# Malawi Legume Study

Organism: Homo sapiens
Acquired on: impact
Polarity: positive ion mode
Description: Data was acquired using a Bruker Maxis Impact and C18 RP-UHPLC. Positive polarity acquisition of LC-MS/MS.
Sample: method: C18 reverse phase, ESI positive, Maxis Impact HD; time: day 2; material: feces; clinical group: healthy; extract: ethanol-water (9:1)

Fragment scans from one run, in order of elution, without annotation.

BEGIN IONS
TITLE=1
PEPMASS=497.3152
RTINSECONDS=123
148.0482 11
165.0686 7
212.1847 7
325.9167 7
377.2517 9
445.9001 10
448.9067 7
474.2312 8
495.2979 28
497.3130 100
END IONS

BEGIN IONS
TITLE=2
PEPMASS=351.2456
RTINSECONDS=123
89.0587 11
178.0880 13
190.1218 10
206.1189 100
207.1229 21
283.0258 14
290.9013 14
324.9331 10
340.2291 15
351.2478 46
END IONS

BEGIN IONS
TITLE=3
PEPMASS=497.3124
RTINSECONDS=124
147.0440 14
211.1010 11
289.1871 12
303.1714 12
348.9513 13
377.2520 27
466.3048 12
494.1571 18
495.3064 24
497.3113 100
END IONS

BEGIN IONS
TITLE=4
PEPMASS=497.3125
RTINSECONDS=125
147.0395 5
193.2129 5
204.0972 9
303.1737 6
326.1240 5
362.2371 5
370.1574 5
377.2502 13
495.2970 23
497.3127 100
END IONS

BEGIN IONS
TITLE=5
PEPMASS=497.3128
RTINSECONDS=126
112.1094 7
140.0716 7
147.0464 7
254.0630 7
352.2796 8
369.0245 7
377.2637 12
453.1667 9
495.2992 13
497.3121 100
END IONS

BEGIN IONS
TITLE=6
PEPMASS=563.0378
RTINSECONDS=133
208.0521 3
250.0107 5
266.0319 3
271.0343 5
293.0142 100
294.0166 10
295.0076 11
311.0232 5
345.0038 4
438.0840 3
END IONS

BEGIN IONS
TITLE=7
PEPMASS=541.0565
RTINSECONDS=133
105.0443 3
116.0251 4
156.0109 30
157.0609 3
177.9744 4
270.9333 3
271.0324 100
272.0334 17
273.0299 8
538.2849 3
END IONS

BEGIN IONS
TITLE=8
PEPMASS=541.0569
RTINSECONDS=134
156.0110 60
157.0150 7
268.2808 4
269.1395 4
270.9684 4
271.0323 100
271.9972 5
272.0360 17
273.0300 10
505.4672 4
END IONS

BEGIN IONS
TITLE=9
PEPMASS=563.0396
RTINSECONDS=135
156.0125 6
170.0583 3
271.0345 4
292.9744 5
293.0149 100
294.0215 15
295.0037 5
311.0280 16
312.0255 4
502.5432 4
END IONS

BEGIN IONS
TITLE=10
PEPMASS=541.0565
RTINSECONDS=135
156.0118 48
157.0128 9
269.1112 8
271.0295 100
272.0322 18
273.0278 11
326.9903 10
377.1735 7
378.1259 7
509.1575 7
END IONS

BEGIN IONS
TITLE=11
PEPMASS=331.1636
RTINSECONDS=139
160.9234 5
174.9019 6
186.0905 5
223.0697 5
237.0406 11
248.1515 8
279.0577 5
302.9282 6
321.2229 6
331.1617 100
END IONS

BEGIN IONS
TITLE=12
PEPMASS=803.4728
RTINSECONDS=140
225.0922 5
307.1598 6
466.2700 10
476.4546 6
478.2614 6
495.2981 100
496.3014 62
497.3063 8
592.0952 5
644.0087 5
END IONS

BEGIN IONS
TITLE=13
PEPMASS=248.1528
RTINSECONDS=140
112.1119 10
119.0488 10
155.1177 23
225.0910 83
226.0943 15
227.1460 6
229.2027 46
230.2044 5
240.1374 8
248.1530 100
END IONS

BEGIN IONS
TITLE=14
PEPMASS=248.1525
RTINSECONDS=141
112.1115 12
119.0485 6
155.1178 26
210.0690 7
225.0909 90
226.0955 14
229.2023 46
230.2053 7
240.1408 9
248.1524 100
END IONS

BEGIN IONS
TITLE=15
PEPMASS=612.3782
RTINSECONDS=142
118.0858 100
156.0847 11
349.6693 11
421.2191 11
478.2466 11
495.2202 13
495.2969 20
524.1124 11
572.7885 11
609.2742 15
END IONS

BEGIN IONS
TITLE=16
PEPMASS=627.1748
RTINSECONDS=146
253.0358 38
254.0449 8
271.0515 85
393.9758 11
431.1014 100
432.1051 32
433.1088 8
449.1024 14
541.9993 8
624.0303 52
END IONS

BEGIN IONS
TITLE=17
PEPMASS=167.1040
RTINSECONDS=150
84.9589 100
100.9920 7
102.9685 12
123.0497 13
125.9872 13
134.0291 10
143.9971 55
162.0065 33
165.0333 7
167.1038 71
END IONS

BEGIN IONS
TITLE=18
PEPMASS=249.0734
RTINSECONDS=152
85.0836 9
117.0332 12
133.0460 13
146.0367 11
210.1017 10
219.1291 14
230.1261 11
235.0596 10
247.1462 22
249.0731 100
END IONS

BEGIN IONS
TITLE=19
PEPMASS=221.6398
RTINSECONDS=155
107.0489 100
108.0524 10
113.1161 4
119.0499 6
121.0649 7
149.0623 10
163.0346 5
181.0573 5
206.1189 38
207.1212 25
END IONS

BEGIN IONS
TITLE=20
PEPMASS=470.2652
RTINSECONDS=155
145.0266 12
147.0465 18
149.0608 13
177.0538 45
206.1191 53
236.1323 12
294.2158 44
314.1850 22
467.2714 12
470.2594 100
END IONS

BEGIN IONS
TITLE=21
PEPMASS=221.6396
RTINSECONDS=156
100.0737 12
107.0484 100
107.1373 12
121.0693 11
139.0994 18
149.0567 19
199.0678 23
206.0568 15
206.1146 36
210.0437 11
END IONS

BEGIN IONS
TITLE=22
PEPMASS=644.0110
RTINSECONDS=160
140.0720 12
213.1198 12
364.9835 12
422.3862 14
438.9637 13
448.0001 14
485.0595 15
508.8610 13
642.3054 13
644.0162 100
END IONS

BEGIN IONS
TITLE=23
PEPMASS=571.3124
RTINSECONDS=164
206.1158 28
207.1224 11
277.1936 6
360.2221 14
361.2304 12
405.2441 12
423.2557 12
442.2699 31
569.3154 40
571.3147 100
END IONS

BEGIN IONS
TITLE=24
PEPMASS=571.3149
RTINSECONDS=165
206.1170 39
277.1983 8
294.2185 9
361.2230 7
405.2253 7
424.2524 7
442.2678 29
553.3095 9
569.3129 66
571.3154 100
END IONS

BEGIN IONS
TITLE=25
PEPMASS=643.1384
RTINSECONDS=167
187.1146 4
192.1018 4
295.1403 4
333.0626 100
334.0654 26
335.0674 5
337.1051 17
343.1489 5
349.1476 4
373.9529 4
END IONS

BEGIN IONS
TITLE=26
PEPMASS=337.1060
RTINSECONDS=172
146.0636 6
164.0792 5
177.0518 13
195.1958 5
233.1652 8
254.1355 8
291.2110 7
334.7542 6
335.1870 7
337.1028 100
END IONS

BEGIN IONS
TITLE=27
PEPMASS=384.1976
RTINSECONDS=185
136.0771 8
214.1386 8
215.1297 11
259.1327 17
260.1264 100
261.1324 18
319.1082 10
332.1723 8
340.8710 8
363.4424 8
END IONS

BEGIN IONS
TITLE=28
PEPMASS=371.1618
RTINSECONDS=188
109.0903 10
184.0259 11
274.9380 10
287.0979 10
291.1711 12
306.1010 11
333.6971 11
348.0092 10
361.6720 11
371.1617 100
END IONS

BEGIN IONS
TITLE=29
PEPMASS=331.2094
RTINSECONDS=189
149.0596 9
162.1398 11
271.1541 8
290.9993 9
298.1750 15
303.0686 8
303.1160 9
329.1043 8
329.1880 14
331.2082 100
END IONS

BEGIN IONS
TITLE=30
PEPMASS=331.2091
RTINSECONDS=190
150.0598 5
237.1225 7
261.0544 7
264.8976 6
279.0818 7
285.1265 5
297.9109 7
301.3171 7
329.1944 21
331.2075 100
END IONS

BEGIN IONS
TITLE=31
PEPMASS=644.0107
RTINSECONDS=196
86.0971 10
172.0747 7
272.1803 8
440.0788 8
573.1945 8
578.7941 9
622.8215 10
640.7836 13
641.3025 11
644.0114 100
END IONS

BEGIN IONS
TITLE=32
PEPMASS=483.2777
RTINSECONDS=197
133.0886 75
136.0750 55
138.0703 52
156.0766 100
243.1528 51
287.1748 52
378.1485 59
410.0267 48
441.8550 60
481.2372 64
END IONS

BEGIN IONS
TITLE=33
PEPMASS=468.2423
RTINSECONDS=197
123.1118 10
212.1346 16
255.1147 10
268.1243 9
286.1647 10
344.1760 100
375.1205 10
417.5081 9
420.0865 9
421.0358 10
END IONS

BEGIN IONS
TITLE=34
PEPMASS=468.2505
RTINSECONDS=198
212.1284 16
285.1629 40
343.1674 16
344.1713 100
345.1784 16
457.4420 11
465.2058 17
466.2047 11
466.2921 38
468.2476 68
END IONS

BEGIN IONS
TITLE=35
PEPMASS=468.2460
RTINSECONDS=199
156.0763 23
270.1355 16
271.1431 21
285.1536 26
343.1667 16
344.1396 18
344.1733 100
465.1988 23
466.1998 22
468.2458 67
END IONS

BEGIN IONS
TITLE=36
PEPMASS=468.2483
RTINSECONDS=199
220.0628 13
246.0453 13
283.1377 17
285.1623 32
344.0701 14
344.1727 88
345.1754 27
466.2896 16
466.7122 12
468.2510 100
END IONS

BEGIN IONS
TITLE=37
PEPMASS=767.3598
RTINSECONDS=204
204.2100 14
325.1499 19
383.1340 11
477.8733 13
519.1990 100
520.2014 25
641.2368 11
646.4876 12
765.3398 15
767.3541 63
END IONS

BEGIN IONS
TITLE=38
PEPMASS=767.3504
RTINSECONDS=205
162.0977 8
182.1228 8
378.1359 9
385.1683 12
519.1973 100
520.2027 14
521.2079 8
636.9821 8
643.2725 14
767.3469 44
END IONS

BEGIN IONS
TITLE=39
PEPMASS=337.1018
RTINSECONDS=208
91.9568 5
124.0758 5
131.0718 5
173.1392 6
176.0721 6
270.2903 6
290.1565 5
328.6630 5
335.1862 12
337.1047 100
END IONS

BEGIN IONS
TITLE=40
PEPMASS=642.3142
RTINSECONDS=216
234.0926 7
255.0806 12
283.1187 8
324.0104 9
392.1276 8
416.4668 7
492.1070 7
552.5740 7
591.3234 10
642.3182 100
END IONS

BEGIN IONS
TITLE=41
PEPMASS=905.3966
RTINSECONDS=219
274.0944 2
579.2020 2
597.2249 4
598.2479 2
604.8216 2
622.0248 2
737.3849 2
767.3265 2
821.7787 2
905.3947 100
END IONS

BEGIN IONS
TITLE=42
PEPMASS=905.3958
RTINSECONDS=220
274.1398 4
300.2054 3
454.2225 3
461.1688 3
592.0966 4
597.2256 7
611.2534 4
628.6483 3
768.3318 3
905.3958 100
END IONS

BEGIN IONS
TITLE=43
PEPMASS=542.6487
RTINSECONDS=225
156.0767 100
188.1027 24
235.8056 22
298.1637 30
332.1790 23
406.2108 23
419.2240 22
420.2138 23
492.3329 30
528.3404 55
END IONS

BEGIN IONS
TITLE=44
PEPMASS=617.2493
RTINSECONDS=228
137.0583 35
201.0558 34
245.9390 41
331.9543 38
393.9671 43
455.9869 49
477.9905 41
540.0081 100
558.0169 41
617.2522 88
END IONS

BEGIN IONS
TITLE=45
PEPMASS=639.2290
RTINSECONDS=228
182.0867 9
282.0286 9
371.1638 9
385.1386 14
474.2441 10
486.7347 10
511.3116 9
574.7312 9
637.2893 10
639.2300 100
END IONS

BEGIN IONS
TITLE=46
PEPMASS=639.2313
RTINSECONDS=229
191.0653 11
198.0169 11
242.0450 12
337.1086 21
471.0287 11
533.1548 11
561.1250 12
617.2483 11
637.3051 10
639.2355 100
END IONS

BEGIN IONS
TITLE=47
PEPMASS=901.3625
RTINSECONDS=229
116.0950 8
145.0269 10
175.0370 7
299.1206 7
444.2709 7
576.5864 10
604.1644 8
660.1981 7
663.6501 7
901.3585 100
END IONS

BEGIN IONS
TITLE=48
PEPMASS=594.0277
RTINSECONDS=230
164.0705 3
211.1236 4
225.1388 2
343.1656 100
344.1684 30
345.1659 3
466.2199 3
467.2428 4
591.3195 45
592.3198 18
END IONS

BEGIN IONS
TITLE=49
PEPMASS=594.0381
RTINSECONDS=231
164.0710 3
211.1202 4
283.1469 3
343.1658 100
344.1684 29
345.1704 5
466.2365 8
467.2399 5
591.3185 51
592.3203 28
END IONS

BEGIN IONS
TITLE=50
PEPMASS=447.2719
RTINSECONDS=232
190.0537 6
245.1371 6
250.1523 7
285.1488 6
305.0957 7
325.7953 7
369.7408 7
374.9541 6
429.2016 6
447.2743 100
END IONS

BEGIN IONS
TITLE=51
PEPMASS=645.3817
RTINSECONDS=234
123.0506 71
133.0871 100
140.9144 71
223.1217 73
248.0725 73
271.1769 100
364.2081 88
478.8052 73
574.4004 71
643.3093 80
END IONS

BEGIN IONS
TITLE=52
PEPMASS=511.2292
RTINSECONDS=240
207.0697 10
300.0616 11
356.2694 9
409.1127 9
413.2659 100
414.2702 23
431.2802 23
437.9288 9
469.1012 9
492.1825 11
END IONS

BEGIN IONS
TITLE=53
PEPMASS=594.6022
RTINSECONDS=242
89.0566 5
124.0803 5
177.1098 5
210.1177 7
343.1648 100
344.1712 32
466.2304 15
467.2398 8
591.3153 48
592.3237 27
END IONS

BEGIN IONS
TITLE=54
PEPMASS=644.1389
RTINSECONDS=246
89.0586 76
102.0683 53
117.0911 20
124.0802 25
133.0844 100
155.0992 20
168.1082 51
177.1138 71
221.1411 34
642.6127 20
END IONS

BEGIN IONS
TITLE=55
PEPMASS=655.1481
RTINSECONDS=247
89.0596 100
102.0658 23
133.0846 77
155.1007 31
175.0923 18
177.1112 68
199.1230 18
204.0892 17
221.1379 39
243.1448 18
END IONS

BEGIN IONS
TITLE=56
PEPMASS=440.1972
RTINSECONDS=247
149.0582 15
177.0555 100
178.0580 31
234.0647 16
265.0860 20
292.0758 14
307.0917 14
308.0860 15
351.0889 15
357.1177 14
END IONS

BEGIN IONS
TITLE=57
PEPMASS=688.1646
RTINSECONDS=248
87.0436 38
89.0583 100
124.0811 35
133.0859 96
144.0771 23
166.0882 21
177.1137 57
199.1205 28
221.1391 48
265.1594 26
END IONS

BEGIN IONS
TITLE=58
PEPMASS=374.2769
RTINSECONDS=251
119.0850 14
145.1027 10
159.1180 18
185.1335 11
211.1477 15
229.1607 12
247.1695 22
355.2636 100
356.2660 17
374.2794 36
END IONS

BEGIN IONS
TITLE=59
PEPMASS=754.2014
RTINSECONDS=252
89.0583 89
102.0673 27
124.0831 47
133.0851 100
146.0925 28
155.1015 38
177.1109 67
199.1275 46
221.1390 62
265.1658 30
END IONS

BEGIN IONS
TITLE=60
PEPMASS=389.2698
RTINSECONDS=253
133.1010 15
159.1164 22
245.1545 21
271.1682 33
317.2257 23
335.2371 66
353.2482 100
354.2530 36
371.2577 82
389.2735 62
END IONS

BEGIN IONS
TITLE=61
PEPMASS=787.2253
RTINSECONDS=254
89.0594 47
102.0685 19
133.0860 100
146.0953 16
155.0980 16
177.1135 49
199.1254 32
221.1393 28
243.1524 30
265.1668 21
END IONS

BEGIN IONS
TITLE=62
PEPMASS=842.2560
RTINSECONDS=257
87.0421 23
89.0580 82
102.0661 20
124.0806 26
131.0667 20
133.0851 100
177.1118 36
199.1261 19
221.1383 32
309.1880 19
END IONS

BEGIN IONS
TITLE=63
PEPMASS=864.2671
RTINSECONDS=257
89.0577 44
102.0677 18
133.0841 100
146.0911 24
155.0959 14
177.1108 24
199.1231 27
221.1384 29
243.1497 27
265.1620 29
END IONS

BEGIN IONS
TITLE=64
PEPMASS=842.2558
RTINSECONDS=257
87.0430 21
89.0582 100
102.0660 22
124.0795 18
133.0852 73
177.1116 40
199.1239 45
221.1384 25
243.1499 24
309.1847 17
END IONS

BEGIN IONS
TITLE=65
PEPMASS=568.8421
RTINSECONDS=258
80.0531 22
89.0587 83
102.0665 42
124.0805 39
133.0851 100
146.0934 30
155.0989 26
177.1116 46
199.1266 14
221.1373 23
END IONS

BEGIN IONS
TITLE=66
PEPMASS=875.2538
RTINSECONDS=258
87.0428 53
89.0594 88
124.0796 44
133.0851 100
177.1101 67
190.1198 26
199.1263 30
221.1394 25
265.1642 51
875.2582 45
END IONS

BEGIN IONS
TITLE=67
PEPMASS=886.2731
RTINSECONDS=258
89.0579 69
117.0900 16
124.0816 14
133.0847 100
161.1168 19
168.1078 17
177.1126 52
221.1358 17
243.1533 22
287.1740 20
END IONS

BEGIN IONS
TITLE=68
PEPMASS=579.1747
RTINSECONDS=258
80.0532 23
89.0583 85
102.0667 34
124.0798 41
133.0849 100
146.0929 31
155.0977 26
177.1107 69
199.1231 19
221.1375 25
END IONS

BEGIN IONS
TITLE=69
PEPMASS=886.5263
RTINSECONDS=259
87.0424 26
89.0573 59
131.0698 20
133.0850 100
146.0890 27
177.1116 70
221.1371 54
243.1499 31
265.1583 28
309.1876 31
END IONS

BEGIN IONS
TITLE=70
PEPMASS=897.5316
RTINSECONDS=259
89.0579 53
102.0665 33
117.0888 20
124.0803 18
133.0836 100
175.0989 18
177.1096 47
199.1227 19
265.1619 19
287.1762 16
END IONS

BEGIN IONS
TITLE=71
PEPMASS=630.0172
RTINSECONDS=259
89.0580 80
124.0785 34
133.0843 100
144.0748 32
166.0887 41
177.1097 57
188.1022 30
232.1292 21
627.8430 28
628.0162 21
END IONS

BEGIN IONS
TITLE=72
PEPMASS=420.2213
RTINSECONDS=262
130.0634 33
133.0862 12
164.0628 14
166.0833 31
235.1121 12
280.1208 18
291.1630 26
295.1381 100
296.1436 21
297.1426 12
END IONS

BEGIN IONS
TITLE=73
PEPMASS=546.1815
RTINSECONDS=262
80.0519 31
87.0416 17
89.0572 90
102.0648 43
124.0787 60
133.0833 100
146.0892 21
155.0971 18
177.1097 67
199.1200 16
END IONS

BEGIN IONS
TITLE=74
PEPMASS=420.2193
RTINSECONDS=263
130.0622 88
166.0813 24
221.1052 14
235.1189 19
281.1266 11
291.1653 12
295.0895 13
295.1390 100
296.1424 45
303.1653 11
END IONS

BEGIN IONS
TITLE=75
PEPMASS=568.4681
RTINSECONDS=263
80.0521 26
87.0410 17
89.0576 77
102.0655 44
124.0785 50
133.0830 100
146.0910 48
155.0965 24
177.1082 53
221.1349 25
END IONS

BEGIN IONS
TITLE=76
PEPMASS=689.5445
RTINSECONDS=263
87.0411 22
89.0567 80
102.0662 23
124.0790 28
133.0829 100
166.0872 37
177.1105 72
188.1007 27
221.1327 29
686.7164 29
END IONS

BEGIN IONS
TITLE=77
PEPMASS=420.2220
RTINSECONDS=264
130.0639 14
166.0838 19
180.1016 12
235.1214 6
249.1360 5
291.1683 16
295.1390 100
296.1423 21
303.1701 8
401.3001 5
END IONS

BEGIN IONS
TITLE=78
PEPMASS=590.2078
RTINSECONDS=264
80.0523 20
89.0579 79
102.0657 33
124.0789 48
133.0837 100
146.0911 22
155.0970 22
177.1091 63
221.1356 22
343.1595 31
END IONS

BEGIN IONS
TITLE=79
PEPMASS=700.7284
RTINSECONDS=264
87.0417 23
89.0579 91
117.0876 16
124.0783 39
133.0838 100
144.0737 17
146.0921 32
177.1095 52
199.1233 21
221.1323 19
END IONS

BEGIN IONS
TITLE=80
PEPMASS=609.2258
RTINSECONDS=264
87.0419 22
89.0575 87
102.0651 46
124.0791 45
133.0824 100
146.0920 43
155.0969 24
168.1050 23
177.1098 74
221.1369 23
END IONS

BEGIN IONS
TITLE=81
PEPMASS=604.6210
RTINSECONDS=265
80.0535 23
87.0418 24
89.0577 100
102.0659 45
124.0783 39
133.0838 97
146.0918 36
155.0959 22
177.1102 60
221.1344 35
END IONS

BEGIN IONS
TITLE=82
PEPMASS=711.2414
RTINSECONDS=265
80.0505 16
87.0420 21
89.0574 100
102.0657 18
124.0791 38
133.0851 76
155.0979 15
177.1089 55
221.1351 32
265.1638 16
END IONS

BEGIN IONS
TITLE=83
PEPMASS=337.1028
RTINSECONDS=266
124.0731 13
131.0851 9
144.0982 6
239.1402 7
252.1242 6
275.2626 8
312.1064 7
313.2003 13
324.1431 7
337.1003 100
END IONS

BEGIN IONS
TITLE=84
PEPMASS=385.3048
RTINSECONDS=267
145.0989 11
147.1134 9
173.1280 11
213.1621 10
225.1619 9
253.2002 9
307.2473 10
349.2845 10
367.2871 11
385.3055 100
END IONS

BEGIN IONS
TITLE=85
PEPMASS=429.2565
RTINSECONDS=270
120.1618 3
145.0973 3
205.0727 3
353.2453 3
355.2592 6
373.2594 3
374.2757 3
390.1898 4
426.7564 3
429.2547 100
END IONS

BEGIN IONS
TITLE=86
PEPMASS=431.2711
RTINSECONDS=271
245.1510 1
355.2557 10
356.2625 9
373.2681 2
393.2062 1
411.2149 5
412.2196 2
429.2283 4
429.2554 3
431.2714 100
END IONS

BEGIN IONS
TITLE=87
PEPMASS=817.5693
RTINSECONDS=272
213.1608 4
245.1503 4
355.2585 100
356.2619 25
357.2650 4
373.2690 55
374.2717 14
391.2785 4
799.5605 6
817.5708 18
END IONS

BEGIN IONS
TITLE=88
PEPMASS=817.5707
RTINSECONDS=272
245.1503 4
337.2480 5
355.2583 100
356.2616 27
373.2685 71
374.2714 19
391.2790 6
799.5607 10
800.5641 5
817.5705 34
END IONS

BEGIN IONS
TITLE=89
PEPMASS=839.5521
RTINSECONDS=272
355.2581 12
356.2617 5
373.2693 4
431.2704 100
432.2736 27
449.2823 7
465.2459 5
632.4049 6
632.9041 5
839.5518 21
END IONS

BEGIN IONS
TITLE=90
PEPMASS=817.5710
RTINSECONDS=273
245.1498 4
337.2484 4
355.2588 100
356.2619 26
373.2687 76
374.2721 21
391.2788 7
799.5610 11
800.5637 6
817.5717 34
END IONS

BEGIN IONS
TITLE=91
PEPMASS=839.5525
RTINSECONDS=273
355.2585 11
356.2627 5
373.2692 4
431.2710 100
432.2739 26
449.2801 8
465.2444 4
632.4071 5
632.9048 5
839.5517 24
END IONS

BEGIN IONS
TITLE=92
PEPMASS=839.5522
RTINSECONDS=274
355.2585 8
356.2593 4
373.2659 3
431.2709 100
432.2741 23
433.2759 4
449.2816 7
632.4033 3
818.5718 3
839.5543 22
END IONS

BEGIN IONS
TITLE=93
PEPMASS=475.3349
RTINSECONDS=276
335.1778 8
355.2589 16
359.7098 7
373.1984 6
431.4731 8
432.2788 10
456.2516 6
465.2495 20
473.3163 6
475.3340 100
END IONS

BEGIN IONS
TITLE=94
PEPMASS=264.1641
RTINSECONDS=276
98.9770 10
105.0668 15
183.0444 10
190.0376 10
196.1071 11
197.0896 11
224.1212 72
233.1286 50
242.1342 100
255.1607 59
END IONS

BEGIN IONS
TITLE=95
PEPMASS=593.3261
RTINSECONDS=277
180.1002 100
181.1029 18
301.1527 9
303.1669 95
304.1712 13
343.1611 54
344.1656 13
468.2470 18
591.3171 23
593.3262 24
END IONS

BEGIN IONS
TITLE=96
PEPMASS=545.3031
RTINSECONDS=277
147.0434 10
147.1142 11
162.1110 15
180.1009 54
255.1462 17
303.1075 11
303.1654 100
304.1703 9
420.2208 10
543.2808 14
END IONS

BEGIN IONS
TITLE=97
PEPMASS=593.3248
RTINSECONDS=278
124.0751 15
180.1002 100
181.1053 12
301.1486 19
303.1668 81
304.1675 19
343.1617 68
344.1641 20
468.2455 19
591.3105 31
END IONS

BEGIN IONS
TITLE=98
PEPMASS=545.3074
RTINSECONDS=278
124.0735 29
134.0947 37
162.1089 43
163.1138 21
180.1021 100
181.0949 29
297.1519 32
303.1670 47
420.2177 29
422.2315 19
END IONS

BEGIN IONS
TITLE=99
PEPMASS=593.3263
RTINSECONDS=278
164.0713 11
180.0997 83
301.1508 11
303.1673 100
304.1701 24
343.1622 32
344.1661 11
468.2435 23
591.3097 25
593.3245 27
END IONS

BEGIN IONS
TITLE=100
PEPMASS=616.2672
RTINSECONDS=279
202.0813 49
313.1475 100
325.1456 27
395.2230 20
413.2336 42
413.9715 15
431.2409 18
493.1905 22
511.1997 45
613.2997 16
END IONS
